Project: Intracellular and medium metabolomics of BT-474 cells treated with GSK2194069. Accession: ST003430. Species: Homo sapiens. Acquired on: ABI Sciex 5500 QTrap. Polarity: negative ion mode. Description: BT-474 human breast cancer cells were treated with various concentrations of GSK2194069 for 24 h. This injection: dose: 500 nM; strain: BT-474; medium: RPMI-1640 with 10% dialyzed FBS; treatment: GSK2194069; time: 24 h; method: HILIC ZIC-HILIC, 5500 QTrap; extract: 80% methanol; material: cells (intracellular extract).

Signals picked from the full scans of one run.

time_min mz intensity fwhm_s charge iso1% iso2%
0.74 253.217 2.1e3 2 - - -
0.95 253.217 1.7e3 9 - - -
1.46 269.249 2.1e4 20 - - -
1.56 255.230 4.0e5 20 - - -
1.56 78.960 1.0e4 8 - - -
1.57 253.217 9.6e4 21 - - -
1.59 227.202 1.9e4 14 - - -
1.61 78.960 1.5e4 6 - - -
1.61 78.960 4.8e3 7 - - -
1.62 93.035 3.5e5 4 - - -
1.62 195.045 1.9e5 5 - - -
1.69 88.052 7.6e4 12 - - -
2.22 78.960 3.1e2 6 - - -
2.46 78.960 3.9e2 4 - - -
2.73 195.045 1.1e6 4 - - -
2.75 93.035 1.7e6 4 - - -
2.75 78.960 4.3e4 3 - - -
2.77 88.052 1.9e6 4 - - -
2.77 73.030 7.5e5 4 - - -
2.77 59.014 7.1e5 120 - - -
2.80 78.960 3.2e4 4 - - -
2.84 78.960 1.6e4 8 - - -
2.93 71.014 2.7e5 16 - - -
2.93 87.009 1.9e5 16 - - -
3.14 78.960 2.2e3 8 - - -
3.27 78.960 2.2e3 10 - - -
3.35 78.960 2.5e3 8 - - -
3.48 78.960 1.4e3 5 - - -
3.50 78.960 1.7e3 6 - - -
3.62 44.998 8.4e5 121 - - -
3.84 147.045 7.9e5 19 - - -
3.99 78.960 1.2e3 4 - - -
4.08 87.009 4.9e2 11 - - -
4.14 78.960 5.4e2 4 - - -
4.20 78.960 5.4e2 4 - - -
4.36 78.960 8.8e3 3 - - -
4.43 78.960 1.5e4 3 - - -
4.44 408.011 8.6e2 8 - - -
4.49 408.011 2.0e3 6 - - -
4.53 78.960 1.1e4 3 - - -
4.70 78.960 3.5e3 8 - - -
4.72 408.011 1.4e3 3 - - -
4.77 408.011 9.8e2 4 - - -
4.88 78.960 1.3e5 3 - - -
4.92 408.011 1.6e4 3 - - -
4.94 78.960 2.8e5 4 - - -
4.97 78.960 3.0e5 3 - - -
4.97 408.011 2.1e4 8 - - -
5.01 78.960 2.5e5 5 - - -
5.09 408.011 5.9e3 4 - - -
5.10 408.011 3.9e3 9 - - -
5.14 78.960 2.5e4 4 - - -
5.22 87.009 9.6e3 21 - - -
5.27 78.960 1.2e3 7 - - -
5.35 78.960 1.2e4 7 - - -
5.38 78.960 1.9e4 4 - - -
5.38 408.011 6.4e3 6 - - -
5.45 78.960 8.3e4 4 - - -
5.48 78.960 1.6e5 4 - - -
5.48 408.011 5.9e4 3 - - -
5.50 408.011 7.6e4 4 - - -
5.52 78.960 2.4e5 4 - - -
5.53 408.011 1.6e5 5 - - -
5.55 78.960 4.0e5 4 - - -
5.57 408.011 1.5e5 5 - - -
5.59 78.960 4.2e5 3 - - -
5.59 79.957 8.0e2 8 - - -
5.60 78.960 4.7e5 7 - - -
5.60 408.011 1.6e5 4 - - -
5.60 99.009 6.7e2 6 - - -
5.71 78.960 9.0e4 4 - - -
5.74 408.011 1.8e4 4 - - -
5.78 78.960 2.8e4 4 - - -
5.79 408.011 8.0e3 5 - - -
5.83 78.960 1.5e4 5 - - -
5.88 78.960 1.1e4 4 - - -
5.90 78.960 8.9e3 4 - - -
5.92 120.012 3.0e4 17 - - -
5.93 408.011 3.6e3 5 - - -
5.95 78.960 1.1e4 5 - - -
6.03 78.960 1.6e4 4 - - -
6.07 408.011 5.6e3 6 - - -
6.09 272.900 7.4e5 10 - - -
6.09 78.960 6.0e4 6 - - -
6.11 78.960 6.2e4 6 - - -
6.13 88.040 3.0e5 5 - - -
6.18 78.960 4.6e4 5 - - -
6.22 78.960 7.1e4 5 - - -
6.22 87.009 5.5e3 16 - - -
6.24 408.011 4.2e4 5 - - -
6.26 73.033 2.4e4 18 - - -
6.28 78.960 2.7e5 5 - - -
6.30 88.040 3.8e6 8 - - -
6.32 408.011 1.1e5 8 - - -
6.34 78.960 3.0e5 5 - - -
6.36 102.056 1.3e7 13 - - -
6.36 88.040 3.2e6 6 - - -
6.36 408.011 9.7e4 6 - - -
6.38 128.035 7.2e6 11 - - -
6.38 78.960 3.3e5 6 - - -
6.44 78.960 1.8e5 4 - - -
6.46 79.957 1.1e7 12 - - -
6.48 78.960 8.2e4 6 - - -
6.54 408.011 1.1e4 4 - - -
6.54 78.960 2.6e3 11 - - -
6.59 88.040 6.8e6 8 - - -
6.61 115.004 2.0e6 11 - - -
6.63 88.040 6.4e6 12 - - -
6.65 78.960 7.8e3 6 - - -
6.67 408.011 2.4e3 5 - - -
6.69 87.009 1.3e4 11 - - -
6.75 115.004 2.7e5 5 - - -
6.75 120.012 1.4e4 38 - - -
6.75 78.960 6.7e3 5 - - -
6.81 78.960 6.4e3 8 - - -
6.83 71.014 4.4e4 4 - - -
6.83 78.960 6.0e3 5 - - -
6.83 408.011 3.6e3 5 - - -
6.85 408.011 7.4e2 4 - - -
6.87 73.033 4.7e6 12 - - -
6.87 99.009 6.1e5 11 - - -
6.87 408.011 3.0e3 6 - - -
6.91 78.960 5.1e3 4 - - -
6.91 408.011 1.8e3 9 - - -
6.91 78.960 7.4e2 4 - - -
6.94 78.960 2.9e3 5 - - -
6.96 88.040 3.4e5 10 - - -
7.02 71.014 4.6e4 12 - - -
7.04 408.011 1.9e3 10 - - -
7.08 115.004 2.1e4 13 - - -
7.08 78.960 5.4e3 7 - - -
7.14 408.011 2.6e3 15 - - -
7.20 120.012 1.6e5 9 - - -
7.20 74.007 4.8e4 9 - - -
7.20 78.960 8.2e3 7 - - -
7.24 78.960 7.8e3 4 - - -
7.24 408.011 2.6e3 15 - - -
7.28 115.004 4.6e5 5 - - -
7.28 78.960 5.7e3 5 - - -
7.32 78.960 3.0e3 13 - - -
7.32 408.011 1.7e3 9 - - -
7.37 78.960 3.5e3 4 - - -
7.44 71.014 3.1e6 11 - - -
7.46 115.004 7.1e6 11 - - -
7.46 71.014 7.1e5 11 - - -
7.48 79.957 3.2e3 4 - - -
7.55 78.960 2.7e3 7 - - -
7.59 408.011 1.2e4 11 - - -
7.64 78.960 3.4e3 7 - - -
7.70 408.011 3.8e3 5 - - -
7.79 408.011 7.0e3 4 - - -
7.83 408.011 3.5e4 5 - - -
7.90 408.011 1.5e5 5 - - -
7.92 87.009 9.1e3 22 - - -
7.92 74.007 9.0e2 8 - - -
7.94 426.020 1.4e5 11 - - -
7.94 78.960 2.0e4 7 - - -
7.97 408.011 2.6e5 5 - - -
7.97 78.960 1.8e4 5 - - -
7.99 408.011 2.4e5 4 - - -
8.01 78.960 1.7e4 4 - - -
8.08 78.960 4.0e3 5 - - -
8.12 408.011 3.2e4 5 - - -
8.16 99.009 1.9e3 16 - - -
8.22 408.011 1.7e3 7 - - -
8.24 78.960 1.1e3 5 - - -
8.40 78.960 6.6e3 10 - - -
8.75 173.009 1.2e6 18 - - -
8.77 111.009 9.5e6 23 - - -
8.79 87.009 6.0e3 19 - - -
8.83 78.960 3.6e3 4 - - -
8.84 78.960 3.0e3 13 - - -
8.95 78.960 3.1e3 7 - - -
8.98 408.011 5.1e2 7 - - -
9.02 78.960 2.0e3 7 - - -
9.08 408.011 4.1e2 5 - - -
9.12 426.020 2.0e2 6 - - -
12.85 156.078 1.5e5 18 - - -
12.87 131.083 2.3e6 18 - - -
14.95 156.078 1.1e2 7 - - -
